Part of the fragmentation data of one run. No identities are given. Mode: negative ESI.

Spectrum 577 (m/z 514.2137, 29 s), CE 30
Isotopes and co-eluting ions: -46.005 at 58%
(61.9884,100)
(504.9757,29)
(57.9567,28)
(435.9467,28)
(413.2306,28)
(56.0512,27)
(142.1732,26)
(63.0056,26)

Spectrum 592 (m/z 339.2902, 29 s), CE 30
(339.2938,100)
(146.9003,19)
(63.3221,15)
(74.0045,15)
(57.2365,15)
(54.4910,14)

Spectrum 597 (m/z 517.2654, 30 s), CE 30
(59.0139,100)
(61.9884,61)
(224.2044,51)
(433.9401,51)
(157.1293,50)
(277.3397,50)

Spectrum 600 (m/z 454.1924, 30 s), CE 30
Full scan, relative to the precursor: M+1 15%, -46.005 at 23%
(61.9884,100)
(64.1105,26)
(197.9752,25)
(85.0425,25)
(112.8077,25)
(52.2592,24)
(164.2602,23)

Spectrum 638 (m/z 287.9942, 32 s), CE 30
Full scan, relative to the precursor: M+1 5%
(59.0139,100)
(227.9732,14)
(113.1289,11)

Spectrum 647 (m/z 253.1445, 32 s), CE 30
(209.1557,100)
(127.0767,35)
(138.1623,28)
(77.9235,28)
(68.0050,26)
(53.8958,25)

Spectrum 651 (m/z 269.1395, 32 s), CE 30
(184.0281,100)

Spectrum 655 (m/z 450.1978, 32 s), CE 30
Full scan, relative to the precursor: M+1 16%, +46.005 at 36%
(61.9883,100)
(56.0458,19)
(380.8159,17)
(76.9566,16)

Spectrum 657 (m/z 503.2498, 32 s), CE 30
(112.9851,100)
(59.0140,81)
(61.9881,78)
(291.2278,70)
(433.9229,69)
(320.0600,67)
(284.9175,63)
(234.8975,62)

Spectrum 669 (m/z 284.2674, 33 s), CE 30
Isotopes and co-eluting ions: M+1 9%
(284.2676,100)
(59.0142,14)
(278.1656,12)
(130.0673,11)
(259.1926,11)
(113.0600,10)

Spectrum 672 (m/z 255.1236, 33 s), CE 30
(255.1230,100)
(173.0450,78)

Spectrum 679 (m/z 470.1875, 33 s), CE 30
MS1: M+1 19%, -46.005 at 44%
(61.9883,100)
(182.3268,32)
(54.7862,26)
(91.4709,22)
(186.4017,21)
(93.3837,21)
(88.8688,20)
(69.6932,19)

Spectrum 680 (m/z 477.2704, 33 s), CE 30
(59.0139,100)
(61.9885,84)
(57.0347,53)
(168.0805,39)
(128.8283,39)
(115.9359,36)

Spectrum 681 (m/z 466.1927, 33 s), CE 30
(61.9882,100)
(311.9891,28)
(276.7185,20)
(421.2408,20)
(133.0695,19)

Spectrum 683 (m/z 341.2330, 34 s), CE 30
(59.0137,100)
(333.9579,61)
(52.5217,54)

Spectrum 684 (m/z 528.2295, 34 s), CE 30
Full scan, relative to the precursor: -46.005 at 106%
(61.9884,100)
(105.7005,30)
(341.8950,30)
(110.6726,29)
(86.3636,27)
(85.7148,25)
(220.2120,24)
(85.5816,24)

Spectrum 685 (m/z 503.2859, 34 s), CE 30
(59.0139,100)
(61.9882,56)
(74.4273,45)
(65.3835,44)
(84.7259,41)
(70.1621,37)
(127.9396,36)

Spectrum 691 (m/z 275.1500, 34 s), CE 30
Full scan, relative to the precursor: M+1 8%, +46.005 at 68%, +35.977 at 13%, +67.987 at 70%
(275.1519,100)
(59.0138,73)
(143.0713,55)
(99.0456,53)
(122.0789,32)

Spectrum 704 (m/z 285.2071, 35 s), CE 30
(59.0138,100)
(285.2068,74)

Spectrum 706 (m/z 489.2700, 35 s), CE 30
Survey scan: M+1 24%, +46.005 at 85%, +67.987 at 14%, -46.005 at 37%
(59.0139,100)
(61.9884,76)
(68.9025,39)
(168.8264,38)
(63.9528,38)
(275.0104,38)

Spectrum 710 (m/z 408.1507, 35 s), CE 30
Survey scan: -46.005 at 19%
(61.9883,100)
(323.9369,29)
(176.5471,28)
(65.2915,25)
(52.8507,24)

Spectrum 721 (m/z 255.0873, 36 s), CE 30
(247.1716,100)

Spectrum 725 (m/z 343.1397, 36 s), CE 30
(59.0139,100)
(59.0103,28)
(108.0375,25)
(56.9790,22)

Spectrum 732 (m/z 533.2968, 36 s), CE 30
(61.9883,100)
(59.0139,55)
(436.7916,54)
(198.0954,53)

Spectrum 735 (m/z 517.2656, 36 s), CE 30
(61.9881,100)
(273.3095,95)
(174.7997,92)
(385.9482,91)
(89.9984,91)
(86.0773,86)
(421.9659,85)
(59.0142,85)
(324.2646,83)
(379.9990,83)
(65.9880,82)
(159.1665,81)
(58.9156,79)
(357.8087,78)
(155.0342,78)
(221.8722,77)
(81.8960,77)
(341.2093,77)

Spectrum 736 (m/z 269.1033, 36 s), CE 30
(269.1031,100)
(84.9832,89)

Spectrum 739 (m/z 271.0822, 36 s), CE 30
(59.0137,100)

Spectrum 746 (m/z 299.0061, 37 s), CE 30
(282.9955,100)
(217.0026,62)
(59.0139,47)
(139.0767,28)
(107.8504,27)

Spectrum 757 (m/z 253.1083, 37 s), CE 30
(209.1550,100)
(217.8507,53)
(242.4861,22)
(68.3476,22)
(132.2713,21)
(229.3733,21)
(64.4145,21)

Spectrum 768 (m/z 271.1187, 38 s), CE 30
(271.1217,100)
(59.0139,66)

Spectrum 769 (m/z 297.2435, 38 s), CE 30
(297.2433,100)
(59.0139,11)

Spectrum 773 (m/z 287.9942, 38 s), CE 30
(59.0137,100)
(86.7670,13)
(53.6816,12)

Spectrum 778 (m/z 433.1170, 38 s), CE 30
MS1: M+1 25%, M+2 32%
(284.9741,100)
(59.0139,96)
(182.1154,25)
(87.0088,21)

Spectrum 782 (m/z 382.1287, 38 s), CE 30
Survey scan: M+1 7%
(61.9883,100)
(74.8962,5)
(104.9845,5)
(197.1962,5)

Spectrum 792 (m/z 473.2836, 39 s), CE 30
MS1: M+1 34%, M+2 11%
(59.0138,100)
(473.2833,26)

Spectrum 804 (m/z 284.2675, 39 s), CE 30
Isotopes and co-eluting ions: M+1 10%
(284.2679,100)
(59.0139,70)
(124.9951,11)
(130.1645,10)
(109.9724,10)

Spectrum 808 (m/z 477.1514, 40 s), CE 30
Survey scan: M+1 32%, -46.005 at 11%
(136.0402,100)
(59.0138,52)
(111.0298,12)
(74.2071,11)
(104.5690,10)

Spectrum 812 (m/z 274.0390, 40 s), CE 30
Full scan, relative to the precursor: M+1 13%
(274.0393,100)
(59.0139,7)
(126.0976,5)

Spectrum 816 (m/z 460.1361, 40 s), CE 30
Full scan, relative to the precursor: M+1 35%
(61.9883,100)
(100.8611,11)
(59.0139,11)
(168.0081,9)

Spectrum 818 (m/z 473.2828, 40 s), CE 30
(59.0138,100)
(60.0173,9)
(61.9884,2)

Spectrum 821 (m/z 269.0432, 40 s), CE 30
(99.0091,100)
(173.0094,94)
(112.9883,74)
(59.0138,70)
(57.0349,44)
(215.0065,39)
(56.0623,36)

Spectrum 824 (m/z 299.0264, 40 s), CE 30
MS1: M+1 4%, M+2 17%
(283.9944,100)
(59.0140,46)
(207.1091,25)

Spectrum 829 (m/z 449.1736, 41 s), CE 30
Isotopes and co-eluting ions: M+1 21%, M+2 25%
(61.9885,100)
(59.0137,54)
(225.9074,49)
(379.4258,49)
(134.8580,47)
(94.0809,44)

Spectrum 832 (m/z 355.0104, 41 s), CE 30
(277.1228,100)
(59.0139,29)
(299.0269,26)
(301.0238,15)
(61.9883,12)
(225.0071,11)
(338.1381,11)
(97.0515,9)

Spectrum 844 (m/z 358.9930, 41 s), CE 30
(59.0138,100)
(358.9937,59)
(61.9883,32)
(342.9591,17)
(231.0813,16)
(299.0281,16)
(50.9815,13)
(193.7901,13)
(287.3338,13)
(143.0890,11)

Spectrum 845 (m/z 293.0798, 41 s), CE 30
(59.0140,100)
(119.9474,90)
(61.9884,60)

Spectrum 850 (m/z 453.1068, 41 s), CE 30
(61.9884,100)
(52.4452,31)
(119.9474,29)
(232.2792,29)
(177.6909,24)

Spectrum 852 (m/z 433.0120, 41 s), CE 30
(284.9741,100)
(433.0115,58)
(59.0137,30)
(61.9883,25)
(112.9853,21)
(69.9947,15)
(421.9825,14)
(424.0610,14)
(416.9780,13)
(245.1435,12)
(314.0279,12)
(64.0941,12)

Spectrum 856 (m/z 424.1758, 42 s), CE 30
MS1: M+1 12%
(61.9884,100)
(199.2690,7)
(332.7366,7)
(92.3564,7)
(75.4639,6)

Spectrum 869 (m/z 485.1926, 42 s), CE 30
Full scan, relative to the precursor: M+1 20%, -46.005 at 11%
(164.0717,100)
(59.0139,37)
(61.9883,9)
(438.1881,8)

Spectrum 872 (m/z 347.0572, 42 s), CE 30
(59.0138,100)
(61.9882,28)
(112.9866,20)
(58.9175,17)
(97.0653,16)
(73.0305,14)

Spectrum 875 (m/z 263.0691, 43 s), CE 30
(193.1241,100)
(59.0140,76)
(121.0922,39)
(250.0782,38)

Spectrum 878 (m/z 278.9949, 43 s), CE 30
(59.0138,100)
(115.0402,58)
(68.0036,50)
(242.7827,45)

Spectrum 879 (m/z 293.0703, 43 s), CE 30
(293.0701,100)
(59.0139,31)
(61.9885,29)
(55.0354,17)
(270.7368,16)
(230.0423,15)

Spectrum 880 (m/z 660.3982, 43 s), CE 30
(628.3713,100)
(118.9778,58)
(509.3795,52)
(248.6082,51)
(87.3891,46)

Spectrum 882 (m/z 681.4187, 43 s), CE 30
(319.6982,100)
(270.0675,83)
(77.9099,75)
(122.0466,62)

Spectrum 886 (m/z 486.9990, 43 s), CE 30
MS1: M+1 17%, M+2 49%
(59.0140,100)
(433.0105,54)
(61.9885,52)
(164.0725,50)

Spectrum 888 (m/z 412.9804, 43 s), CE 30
(59.0139,100)
(84.9915,51)
(339.9493,43)
(387.6501,42)
(297.8342,41)
(142.1482,40)

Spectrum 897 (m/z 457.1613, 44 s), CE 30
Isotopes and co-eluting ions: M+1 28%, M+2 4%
(136.0403,100)
(59.0139,24)
(255.3431,3)
(72.0373,3)
(128.2754,3)
(72.6743,2)

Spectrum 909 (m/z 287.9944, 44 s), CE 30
(59.0139,100)
(78.9703,15)
(175.8173,13)

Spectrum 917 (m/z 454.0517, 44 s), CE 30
(59.0139,100)
(176.1246,72)
(301.0318,66)
(426.1741,63)
(236.8457,62)

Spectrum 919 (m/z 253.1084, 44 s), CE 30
(209.1539,100)
(171.1028,36)
(67.0977,21)

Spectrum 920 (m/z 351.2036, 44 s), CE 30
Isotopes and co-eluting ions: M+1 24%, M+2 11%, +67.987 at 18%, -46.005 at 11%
(351.2039,100)
(59.0138,6)
(55.6730,5)
(109.3627,5)
(59.9576,5)
(231.3217,5)
(162.3170,5)

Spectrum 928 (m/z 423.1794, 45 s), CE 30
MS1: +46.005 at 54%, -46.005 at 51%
(186.9617,100)
(421.2639,87)
(50.3625,85)
(332.8237,83)
(107.2294,82)
(61.1504,81)

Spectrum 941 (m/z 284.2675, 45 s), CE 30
(284.2677,100)
(59.0138,70)
(220.6134,11)
(75.9152,11)
(269.6121,10)
(58.3226,10)

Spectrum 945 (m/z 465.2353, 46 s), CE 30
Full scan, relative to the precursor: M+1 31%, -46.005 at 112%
(465.2337,100)
(333.1950,28)
(65.8525,10)
(63.8614,9)
(260.2223,9)

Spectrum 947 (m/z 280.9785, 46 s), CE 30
(59.0137,100)
(78.9969,59)

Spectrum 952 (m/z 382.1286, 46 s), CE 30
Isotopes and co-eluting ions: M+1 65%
(61.9885,100)
(348.6923,65)
(321.1162,55)
(300.1078,51)
(74.9338,50)
(238.0434,49)

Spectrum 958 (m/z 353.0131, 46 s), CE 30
(59.0138,100)
(293.3040,53)
(51.0663,53)
(109.8589,47)
(155.1357,43)

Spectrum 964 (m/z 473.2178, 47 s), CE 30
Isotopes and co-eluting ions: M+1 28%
(59.0139,100)

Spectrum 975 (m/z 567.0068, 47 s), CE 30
(141.0170,100)
(418.9555,22)
(118.0593,21)
(332.3403,20)

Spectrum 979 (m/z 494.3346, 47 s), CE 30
(494.3340,100)
(61.9886,15)
(59.0139,14)
(277.1377,14)
(329.2992,13)
(153.9842,13)
(116.0716,12)

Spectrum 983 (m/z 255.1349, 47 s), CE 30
(59.0139,100)
(67.8981,58)
(95.9339,50)

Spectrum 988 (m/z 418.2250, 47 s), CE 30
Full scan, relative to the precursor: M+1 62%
(59.0140,100)
(408.0807,40)
(385.0237,37)
(132.0508,35)

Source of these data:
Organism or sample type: Caenorhabditis elegans
MS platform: Thermo Orbitrap ID-X Tribrid
Preparation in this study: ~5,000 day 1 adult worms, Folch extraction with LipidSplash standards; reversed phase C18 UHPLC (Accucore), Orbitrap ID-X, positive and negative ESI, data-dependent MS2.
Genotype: wild type
Method: negative mode lipidomics, C18
Material: whole worms (day 1 adults)
Medium: NGM plates with OP50, 51 mM NaCl
Time: day 1 adult
Project: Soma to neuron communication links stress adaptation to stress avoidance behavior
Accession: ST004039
